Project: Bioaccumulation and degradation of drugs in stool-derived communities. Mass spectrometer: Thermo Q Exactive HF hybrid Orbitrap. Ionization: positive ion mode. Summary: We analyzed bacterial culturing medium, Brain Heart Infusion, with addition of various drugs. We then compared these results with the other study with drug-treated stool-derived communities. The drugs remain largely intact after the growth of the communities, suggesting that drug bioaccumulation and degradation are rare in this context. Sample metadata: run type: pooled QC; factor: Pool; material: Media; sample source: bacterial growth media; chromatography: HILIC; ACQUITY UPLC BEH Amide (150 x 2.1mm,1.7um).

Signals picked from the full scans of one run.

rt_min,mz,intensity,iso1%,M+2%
0.39,123.1170,2.7e6,-,-
0.39,360.2383,2.7e6,-,-
0.39,213.1123,2.6e6,-,-
0.39,330.2641,2.4e6,-,-
0.39,167.1068,2.3e6,-,-
0.39,302.1600,2.3e6,-,-
0.39,313.2376,2.2e6,-,-
0.39,125.0963,2.2e6,-,-
0.39,358.2226,2.2e6,-,-
0.39,330.1911,2.0e6,-,-
0.39,239.1643,2.0e6,-,-
0.39,256.1546,1.9e6,-,-
0.39,253.1800,1.8e6,-,-
0.39,452.2495,1.8e6,-,-
0.39,432.2587,1.7e6,-,-
0.39,179.1544,1.7e6,-,-
0.39,276.2172,1.5e6,-,-
0.39,230.1390,1.4e6,-,-
0.39,348.2382,1.4e6,-,-
0.39,388.2330,1.3e6,-,-
0.39,295.1906,1.2e6,-,-
0.39,177.1122,1.2e6,-,-
0.39,199.1330,1.1e6,-,-
0.39,346.2589,1.1e6,-,-
0.39,141.1275,1.1e6,-,-
0.39,149.1326,9.6e5,-,-
0.39,386.2903,9.1e5,-,-
0.39,430.2440,7.5e5,-,-
0.39,388.3061,7.5e5,-,-
0.39,177.1275,7.5e5,-,-
0.39,338.3419,7.2e5,-,-
0.39,221.1538,7.1e5,-,-
0.39,165.1640,6.9e5,-,-
0.39,548.3050,5.7e5,-,-
0.39,446.2392,5.6e5,-,-
0.39,239.2005,5.5e5,-,-
0.39,444.3324,5.4e5,-,-
0.39,402.2123,4.9e5,-,-
0.39,137.1326,4.8e5,-,-
0.39,488.2859,4.7e5,-,-
0.39,462.3061,4.6e5,-,-
0.40,459.2407,4.1e6,-,-
0.40,239.1279,3.5e6,-,-
0.40,288.2171,3.3e6,-,-
0.40,559.1654,3.3e6,25,-
0.40,600.1923,2.9e6,-,-
0.40,271.1906,2.4e6,-,-
0.40,304.2119,2.3e6,-,-
0.40,273.1698,2.1e6,-,-
0.40,163.0755,1.5e6,-,-
0.40,213.1390,1.2e6,-,-
0.40,163.0391,1.1e6,-,-
0.40,602.1933,7.7e5,-,-
0.40,211.0867,4.3e6,-,-
0.40,431.2094,4.2e6,-,-
0.40,331.2846,4.1e6,-,-
0.40,572.1610,2.9e6,29,-
0.40,234.1325,2.7e6,26,-
0.40,359.3160,2.0e6,-,-
0.40,287.0761,1.8e6,-,-
0.40,172.9565,1.8e6,-,-
0.40,369.2460,1.7e6,-,-
0.40,426.2310,1.4e6,-,-
0.40,135.0918,1.2e6,-,-
0.40,217.1072,1.1e6,-,-
0.40,250.1649,9.9e5,-,-
0.41,531.1344,3.0e6,-,-
0.41,215.0816,3.0e6,-,-
0.41,396.2232,2.9e6,-,-
0.41,374.2177,2.7e6,-,-
0.41,222.1854,2.7e6,-,-
0.41,355.2845,2.5e6,-,-
0.41,185.1173,2.2e6,-,-
0.41,332.1704,2.1e6,-,-
0.41,200.1647,2.1e6,-,-
0.41,362.2539,1.6e6,-,-
0.41,348.3111,1.4e6,-,-
0.41,285.2061,1.3e6,-,-
0.42,199.1127,4.7e6,-,-
0.42,272.1495,4.6e6,-,-
0.42,408.2232,4.2e6,-,-
0.42,308.2067,3.6e6,22,-
0.42,99.0808,3.0e6,-,-
0.42,281.1386,2.7e6,-,-
0.42,229.1436,2.5e6,-,-
0.42,127.0756,2.3e6,-,-
0.42,390.2126,2.2e6,-,-
0.42,448.2547,2.2e6,-,-
0.42,454.2643,2.1e6,-,-
0.42,269.1749,2.0e6,-,-
0.42,346.1861,2.0e6,-,-
0.42,107.0859,2.0e6,-,-
0.42,209.1174,2.0e6,-,-
0.42,341.1961,2.0e6,-,-
0.42,91.0547,1.8e6,-,-
0.42,390.2491,1.8e6,-,-
0.42,193.1225,1.8e6,-,-
0.42,135.0806,1.7e6,-,-
0.42,286.1652,1.7e6,-,-
0.42,260.1858,1.6e6,-,-
